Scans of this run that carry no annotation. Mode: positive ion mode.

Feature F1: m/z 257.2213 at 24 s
m/z,norm. int.
108.0892,45
117.0927,22
125.8663,40
128.9569,45
142.9810,41
146.9967,37
153.1270,41
155.1429,43
157.1396,47
181.1594,50
193.0031,57
196.9710,41
202.1263,55
223.1011,47
223.8835,8
237.2282,100
239.1538,50
240.1766,42
255.2711,52

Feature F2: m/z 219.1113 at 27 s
m/z,norm. int.
92.0616,41
110.9775,45
115.0388,27
117.8712,22
132.1032,44
153.0973,15
157.0372,39
167.0390,25
174.9883,8
176.1249,30
176.9919,33
189.0617,29
197.9943,38
198.1371,8
199.0710,37
217.1064,100

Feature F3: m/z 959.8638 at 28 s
m/z,norm. int.
190.7866,11
255.1214,89
311.1236,71
384.0893,80
400.9942,56
418.7477,64
426.2082,96
525.7972,71
594.9886,49
604.8047,89
614.9329,100
617.0814,76
618.6346,60
657.8889,55
660.0087,42
662.9926,76
743.4339,82
744.0960,58
744.1340,42
769.5348,76
795.2103,71
860.5622,49
893.5633,42
897.3624,22
934.7689,38
957.3724,49
957.9944,55
958.0930,51

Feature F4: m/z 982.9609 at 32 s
m/z,norm. int.
355.6554,48
384.6705,18
429.1299,13
450.7235,20
532.9717,49
563.0576,25
602.0378,19
641.0068,34
759.7838,31
780.0699,27
796.4733,43
800.7809,16
832.3447,38
837.0706,21
921.9906,100
922.0456,29
923.0209,35
944.0042,35
944.7977,37
944.9567,39
961.8785,30
966.2220,24
967.8805,37
976.8098,18

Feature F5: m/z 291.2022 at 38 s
m/z,norm. int.
102.0983,16
142.1230,12
149.0324,15
158.9705,9
160.1372,100
161.9980,9
184.1011,23
185.1204,16
231.0800,13
271.2674,24
272.8889,15
273.2151,13
274.2119,12
274.9473,17
280.8286,9
289.1123,15

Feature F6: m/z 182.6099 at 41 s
m/z,norm. int.
91.9985,19
97.9704,28
123.8737,16
140.9748,23
141.9603,100
146.9940,25
147.0591,13
154.0614,20
159.9702,27
165.0925,28
167.0336,9
181.0720,21

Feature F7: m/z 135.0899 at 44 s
m/z,norm. int.
98.0951,100
113.9636,81

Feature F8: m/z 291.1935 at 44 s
m/z,norm. int.
102.0964,19
136.9241,16
140.1139,16
142.1184,14
156.0985,7
158.1205,25
160.1349,100
160.1647,5
213.1678,11
222.0826,21
227.2125,17
229.1272,16
253.2496,17
253.9436,15
253.9753,15
273.2157,46
273.3002,23
274.2089,14
274.9311,10
288.2065,21
289.0990,13
289.2088,19
289.2479,8

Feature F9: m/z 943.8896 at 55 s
m/z,norm. int.
227.0863,100
265.9287,83
501.9889,74
515.9868,11
530.4796,77
531.8188,43
545.7867,51
564.1059,57
718.8653,87
736.5745,57
773.0267,76
796.8546,34
809.7872,77
810.9202,66
869.1640,96
896.8370,62
911.0825,45

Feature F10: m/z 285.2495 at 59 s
m/z,norm. int.
89.9582,69
105.0713,83
109.1113,95
110.1050,53
117.0903,17
128.9883,26
131.1055,83
135.0329,62
140.1349,84
164.9672,76
168.9784,66
187.1810,84
201.1793,64
201.9251,93
210.0529,88
212.0157,88
215.1945,69
247.2470,69
274.0110,16
283.2180,100

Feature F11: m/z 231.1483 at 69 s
m/z,norm. int.
113.9635,28
118.0873,25
123.0712,14
128.9545,40
132.1041,28
146.0427,20
158.1187,15
159.9909,34
161.9652,20
167.0415,19
170.9319,30
177.1693,28
178.1055,29
183.1110,97
184.1093,23
185.1672,26
189.8999,25
189.9632,31
190.9681,26
192.9863,30
198.1399,25
199.0036,33
201.1342,31
204.9309,29
211.1215,35
213.1067,19
229.1187,100
229.1586,37

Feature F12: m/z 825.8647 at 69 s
m/z,norm. int.
181.0789,48
183.1089,71
242.0983,9
434.1490,47
435.8548,42
514.9481,58
533.9553,26
534.9766,58
538.7806,44
538.9977,39
542.8762,67
581.0960,38
593.8339,36
605.9307,48
657.9908,55
665.0898,56
683.2562,52
683.8857,36
686.0888,17
691.1017,30
698.5187,58
728.5877,100
731.4158,45
734.9397,50
735.1555,48
755.5170,41
770.2469,52
822.0029,73

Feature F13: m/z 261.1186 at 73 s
m/z,norm. int.
116.8601,51
130.0482,42
132.1039,26
149.1977,20
150.9969,36
183.0174,32
198.1287,33
200.0576,34
200.2012,22
215.1450,29
219.9348,25
223.0414,33
225.1564,22
244.1204,100
244.9677,11
258.9465,37

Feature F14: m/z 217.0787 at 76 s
m/z,norm. int.
140.9537,57
172.9490,72
174.9896,26
175.7842,10
177.0079,83
184.9419,71
188.9140,62
193.0030,64
196.9904,100
215.0838,53

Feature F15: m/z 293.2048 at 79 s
m/z,norm. int.
87.0512,31
97.0220,21
98.0616,23
140.1044,22
160.1341,100
161.1361,23
170.1160,24
185.9879,15
206.9928,27
209.1110,16
224.0620,24
235.0394,32
238.9444,21
257.8654,6
259.8408,21
265.2253,21
265.2803,8
265.7473,5
266.2698,11
273.2152,56
274.2254,24

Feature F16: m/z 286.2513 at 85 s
m/z,norm. int.
103.0760,70
135.1186,86
135.9572,100
149.0836,77
160.1420,93
171.9952,58
172.0996,97
173.0171,79
174.1628,35
181.0897,60
183.8098,54
195.8777,68
201.8434,81
226.2328,70
228.9767,39
230.2583,72
239.0152,54
239.2552,63
258.9179,82
266.2310,26
267.1929,56
284.0797,95
284.2910,53

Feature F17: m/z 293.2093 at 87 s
m/z,norm. int.
102.0623,22
160.1343,100
161.1380,33
162.1426,15
230.9896,19
232.1857,11
247.9137,11
248.1048,12
273.1654,17
273.2157,17
274.0542,13
274.2156,21

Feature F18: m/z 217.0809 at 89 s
m/z,norm. int.
95.1010,100
106.9728,67
107.9009,96
137.0243,45
146.0235,64
167.0390,62
174.9830,56
176.9814,76
178.8100,71
179.1135,82
181.0866,69
184.9365,91
185.0123,18
193.0013,76
195.0235,84
195.9695,44
198.0447,71
198.9643,60
201.0158,62
215.0918,100
215.1772,55

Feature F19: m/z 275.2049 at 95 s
m/z,norm. int.
111.0825,28
113.9616,28
120.9131,48
124.8948,39
153.9357,5
158.9934,34
164.9752,32
185.9800,42
212.9705,42
215.0898,20
237.0015,20
256.2449,29
257.2461,100
273.2117,29

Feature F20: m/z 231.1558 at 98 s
m/z,norm. int.
113.9657,33
128.9523,55
141.9596,29
146.9604,26
159.9734,41
185.1612,35
190.9687,100
193.1164,50
196.9737,20
206.0092,36
215.0984,35
221.0756,42
229.2569,41

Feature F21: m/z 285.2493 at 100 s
m/z,norm. int.
102.1006,86
107.0861,67
131.1126,58
135.1187,60
143.1075,86
149.1348,74
163.1452,74
187.1728,72
192.9396,74
201.2031,53
206.1893,37
210.1975,70
211.9981,77
216.2442,100
223.0982,70
224.0295,56
225.1179,63
242.9571,49
243.2270,74
247.2031,47
247.2532,65
248.2398,75
250.8426,65
255.1599,46
257.2525,95
265.2450,58
283.1539,63

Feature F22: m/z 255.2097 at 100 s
m/z,norm. int.
80.0538,61
89.0698,42
131.0009,29
194.9987,43
199.1667,36
201.1035,36
201.1797,45
216.9763,49
219.2127,100
219.8879,35
220.1713,40
229.9958,46
238.2193,47
238.9477,40

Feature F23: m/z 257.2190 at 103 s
m/z,norm. int.
97.9966,68
102.9528,49
103.0805,100
112.9907,62
121.1035,74
126.9737,62
137.1339,50
154.0962,74
159.0712,38
159.1364,76
167.0339,50
167.9146,56
173.0145,99
177.0424,40
186.8085,63
186.9631,66
191.0728,54
195.0626,60
195.1265,54
195.9390,59
197.9917,82
200.1001,62
212.9414,60
215.2007,59
221.9138,62
237.2281,47
245.1081,65
255.1820,51

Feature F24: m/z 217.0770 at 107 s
m/z,norm. int.
89.0509,48
106.8473,52
110.9776,72
111.0845,56
117.0969,59
127.9689,91
144.0831,78
157.0921,66
157.1120,48
165.0185,16
169.1261,75
176.9893,80
178.9218,50
183.1047,100
184.1094,59
186.9309,53
193.0030,83
199.8748,28
208.8637,73
211.0175,64
214.9088,39
215.0867,66

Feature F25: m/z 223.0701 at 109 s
m/z,norm. int.
95.0602,83
116.9117,50
122.0885,81
125.9152,81
134.1396,87
149.0544,85
152.9693,58
164.9290,90
184.9662,96
185.9770,44
205.0078,42
206.2376,33
206.2605,29
216.8529,75
221.0843,100

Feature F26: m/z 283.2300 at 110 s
m/z,norm. int.
93.0743,59
96.9651,42
97.9748,42
163.1500,42
167.9196,31
193.0305,50
203.0522,15
215.2033,40
222.1833,38
223.0949,100
229.0639,13
230.0709,70
230.2158,49
233.2146,41
239.0212,48
239.0488,42
239.1565,36
243.0280,37
244.1274,26
264.0533,7
265.2495,43
266.0262,38
281.1490,33

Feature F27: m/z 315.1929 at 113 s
m/z,norm. int.
145.9610,100
149.0180,89
149.0593,87
199.1862,55
221.2295,55
229.0370,75
279.1276,74
313.1559,43
313.2440,75
313.3038,62

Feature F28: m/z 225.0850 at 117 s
m/z,norm. int.
128.9364,8
129.9597,25
131.0053,23
140.8922,29
182.9905,9
184.9879,25
205.9291,19
207.2018,25
209.1600,24
215.0663,21
223.0961,100

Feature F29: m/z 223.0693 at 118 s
m/z,norm. int.
111.9860,80
112.0997,76
115.9713,86
123.9513,88
136.9264,84
141.9581,100
150.0326,92
152.9250,62
161.8690,46
163.1450,70
169.0975,96
179.1215,84
182.9593,84
182.9905,88
185.8034,62
191.0974,32
195.1347,44
198.7931,44
200.9847,70
203.9720,64
221.0725,46
221.0932,38

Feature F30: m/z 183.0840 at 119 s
m/z,norm. int.
97.9709,17
98.0694,18
98.9661,20
109.0303,11
121.0727,29
125.0615,17
129.9325,19
141.9597,100
143.9174,15
143.9342,21
147.0834,17
161.9678,21
163.9950,21
167.0364,25
181.0827,22
181.1030,28

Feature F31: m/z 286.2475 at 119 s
m/z,norm. int.
103.0779,86
107.0860,86
122.1062,29
145.1279,100
150.1448,79
151.1486,77
155.9816,93
191.1028,61
203.0607,70
210.7949,11
213.0167,96
228.1132,68
229.0880,80
243.0281,82
243.0685,79
251.2679,96
253.2021,79
284.2875,70

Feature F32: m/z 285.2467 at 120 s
m/z,norm. int.
117.0970,73
139.1100,52
139.1523,56
168.0152,74
181.2050,43
188.1436,29
195.9279,16
207.1533,34
209.0910,40
209.1860,82
223.0978,57
225.1089,43
226.1132,100
229.2178,84
238.9753,32
243.2362,42
247.2437,58
266.2505,51
283.1482,93

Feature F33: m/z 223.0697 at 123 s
m/z,norm. int.
95.9783,65
102.0744,71
123.9559,57
143.0119,69
149.0279,75
176.9869,80
179.0844,35
185.2129,82
187.1161,100
211.1796,73

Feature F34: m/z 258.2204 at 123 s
m/z,norm. int.
114.0976,98
114.9494,83
139.0444,87
139.1148,81
145.0826,74
178.9487,58
180.9614,100
187.9309,77
192.9009,94
202.1830,96
220.1743,43
225.0583,83
225.1867,55
238.1149,32
239.0862,75
239.1539,60
246.0532,92
256.1049,34

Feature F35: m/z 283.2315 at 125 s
m/z,norm. int.
81.8819,100
116.0807,82
135.1164,54
151.0803,77
158.1290,80
175.1465,71
201.1599,51
209.1199,45
219.0124,48
221.0373,80
223.0655,51
223.0984,71
225.1120,55
233.2879,9
247.2438,49
255.9902,55
265.2515,45
266.2571,46
281.1228,52

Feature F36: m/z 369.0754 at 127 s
m/z,norm. int.
126.0025,92
146.0645,60
161.9604,12
168.1055,65
199.9959,46
203.1120,83
223.9997,90
241.1181,62
258.1246,100
261.2640,90
262.9973,38
311.0502,60
311.1485,71
314.2133,92
334.7066,96
336.0003,67
341.2293,52
363.2390,90
367.2665,48

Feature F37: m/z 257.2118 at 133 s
m/z,norm. int.
95.1127,96
105.0715,100
111.0783,67
122.0249,96
124.9682,69
132.9600,78
185.9881,71
196.1034,84
196.9766,98
201.0075,92
232.1404,18
236.9310,78
239.0707,61
239.1538,82
254.9945,31

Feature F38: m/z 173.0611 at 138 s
m/z,norm. int.
112.0261,57
114.0997,44
131.9341,40
132.0255,54
135.8761,43
136.0455,23
144.0227,68
148.0190,41
153.0482,100
156.1086,40
158.1189,38
159.0586,43
171.0596,50
171.1030,43
171.1221,42

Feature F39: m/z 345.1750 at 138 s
m/z,norm. int.
110.0269,12
125.0594,12
133.0862,13
151.0802,12
153.0540,21
183.9718,13
185.0821,100
186.0859,12
191.0727,12
211.0899,27
212.0798,11
214.1177,21
215.1014,18
218.7767,13
231.1681,12
239.0491,11
239.2645,11
246.1455,13
251.1041,12
258.1021,12
259.0685,12
299.1012,12
300.2035,13
311.1157,11
317.0627,13
328.1872,21
328.2144,15
334.0770,12

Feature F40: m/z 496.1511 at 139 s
m/z,norm. int.
100.9257,37
115.0368,29
133.0552,39
151.0777,26
153.0580,28
153.1048,32
168.0771,37
170.0591,35
182.0900,26
185.0804,100
195.0570,30
209.0828,31
227.1019,35
255.0167,26
277.1165,38
281.1026,30
282.1044,27
299.1163,28
314.9403,26
317.1215,31
347.1369,32
348.1377,31
354.1375,39
364.0699,37
384.1831,28
449.1495,26
493.1742,34
494.2575,32

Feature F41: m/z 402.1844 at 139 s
m/z,norm. int.
185.0854,85
192.9947,100
203.1403,78
249.0587,75
259.1614,85
276.1501,76
281.1993,55
288.9469,75
327.0689,60
341.9353,73
354.9468,65
355.1943,62
365.2593,47
367.2206,89
367.2511,40
375.0718,35
385.0807,56
386.0771,78
387.1806,64
399.0880,67
399.2391,76
400.1661,67

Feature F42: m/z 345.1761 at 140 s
m/z,norm. int.
125.0613,14
141.1027,14
153.0532,15
179.0951,20
185.0845,100
186.1076,16
187.1082,22
214.1282,26
215.1278,14
222.0651,15
234.0301,24
246.1414,32
249.0871,16
253.0885,19
265.1446,18
270.9305,15
275.1080,16
282.1747,14
295.8785,14
301.2286,17
312.1339,15
313.1033,16
316.0928,18
328.0488,16
328.1843,20
329.1940,20
343.1851,14
343.1993,15

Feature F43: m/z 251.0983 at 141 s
m/z,norm. int.
101.9539,58
130.8690,71
152.0603,87
154.9919,66
156.9851,55
168.9608,10
170.0567,97
176.9817,55
177.0691,79
188.0729,69
189.0606,68
190.0895,60
191.1087,71
202.9931,68
203.0725,79
204.0776,87
207.0648,58
217.2697,48
221.1262,50
232.0800,84
249.1093,81
249.2255,100
249.2632,65

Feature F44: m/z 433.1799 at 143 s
m/z,norm. int.
170.0125,18
171.0103,24
194.1633,25
211.0987,26
213.1216,15
250.9058,18
256.1209,28
274.0809,28
274.1501,28
284.1255,43
284.3250,8
285.1256,27
302.1309,100
303.1105,17
334.6960,6
347.1400,24
370.9944,14
379.1414,21
384.2577,18
385.0695,21
387.2397,18
402.8740,35
409.0042,18
413.1599,21
415.1281,18
415.2213,18
431.1985,14
431.2357,25

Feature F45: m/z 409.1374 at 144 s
m/z,norm. int.
110.0740,91
131.9616,61
151.0510,91
155.0414,100
167.0058,61
206.1237,52
221.1152,96
221.1587,33
226.0894,69
227.0359,89
227.1229,67
249.1877,76
262.1752,74
287.0527,94
297.2528,72
321.2080,91
321.9967,100
323.2298,39
325.1216,59
340.3699,50
341.1082,78
354.7110,91
356.3244,33
364.2639,81
393.2502,72
401.7244,52
407.1911,50
407.3196,70

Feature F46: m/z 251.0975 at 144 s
m/z,norm. int.
112.0515,82
112.9929,71
113.9680,86
125.0306,100
136.9034,98
192.1582,30
209.0768,71
215.0549,11
232.0759,70
232.1011,64
232.9538,50
233.0828,61
249.1060,75

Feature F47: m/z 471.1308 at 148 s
m/z,norm. int.
117.1357,39
132.1055,32
163.9442,37
218.9888,51
219.0565,24
228.1315,40
244.0998,26
285.0802,27
287.2885,34
299.0806,22
325.2254,30
341.0455,37
367.0948,33
367.7891,38
376.9240,29
380.6692,26
402.8297,31
404.4889,36
407.4278,22
409.1809,28
423.1370,38
431.8884,27
433.0388,20
468.2615,26
468.3108,34
469.1650,100
469.3104,29
469.3898,33

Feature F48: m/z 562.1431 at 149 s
m/z,norm. int.
104.1272,100
134.9961,63
239.9021,90
248.0109,54
250.1056,56
269.1254,86
281.1326,72
303.0963,54
303.1760,63
316.9246,67
323.7951,60
343.1471,68
347.4142,53
348.8027,67
359.0074,74
373.0936,90
399.1517,65
403.1053,60
438.9265,77
449.2423,86
457.2238,82
495.1738,72
506.6105,63
512.1076,74
522.9406,61
527.5010,72
559.3340,61
560.3069,70

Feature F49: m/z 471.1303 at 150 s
m/z,norm. int.
110.0593,63
113.9764,80
153.0999,58
155.0835,64
173.9608,64
180.0443,58
210.1254,71
219.0507,83
232.2405,76
234.0819,63
239.0800,88
242.1544,90
251.0727,76
279.0612,78
298.0045,100
299.0463,70
340.9942,51
345.1370,59
395.0358,51
395.7084,53
411.0752,64
451.0707,58
451.1806,61
468.2432,66
469.1339,54
469.1727,58
469.2459,70
469.3778,73

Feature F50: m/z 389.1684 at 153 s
m/z,norm. int.
115.0903,39
125.8330,53
129.1073,38
137.0619,34
138.0678,43
150.0305,38
161.0956,34
164.9218,34
178.1060,43
207.1377,38
210.1487,37
223.0806,37
235.0940,40
237.1397,34
245.0182,41
280.1307,61
291.1639,36
297.0678,48
307.1844,39
333.1761,33
351.6858,44
370.9793,38
371.1020,39
374.9993,47
384.4597,100
384.7245,55
385.1976,40
387.1930,45

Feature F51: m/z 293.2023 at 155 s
m/z,norm. int.
100.0761,50
106.0981,45
107.0492,27
121.8428,52
123.0450,39
133.0498,47
141.8343,21
142.1253,91
145.0516,46
145.0684,39
158.0417,38
160.1357,100
161.1311,41
173.1327,44
231.0325,52
235.9859,18
242.2508,47
243.8796,29
248.0553,51
249.1911,34
250.0733,48
252.0927,30
253.0699,72
259.1684,35
273.2121,79
274.2196,43
277.1370,21
291.2312,65

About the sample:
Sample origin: Homo sapiens
Mass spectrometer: maXis
Run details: material: skin swab; method: electrospray ionization (positive), C18 reverse phase, maXis Impact; clinical group: healthy; extract: ethanol-water (1:1)
Project: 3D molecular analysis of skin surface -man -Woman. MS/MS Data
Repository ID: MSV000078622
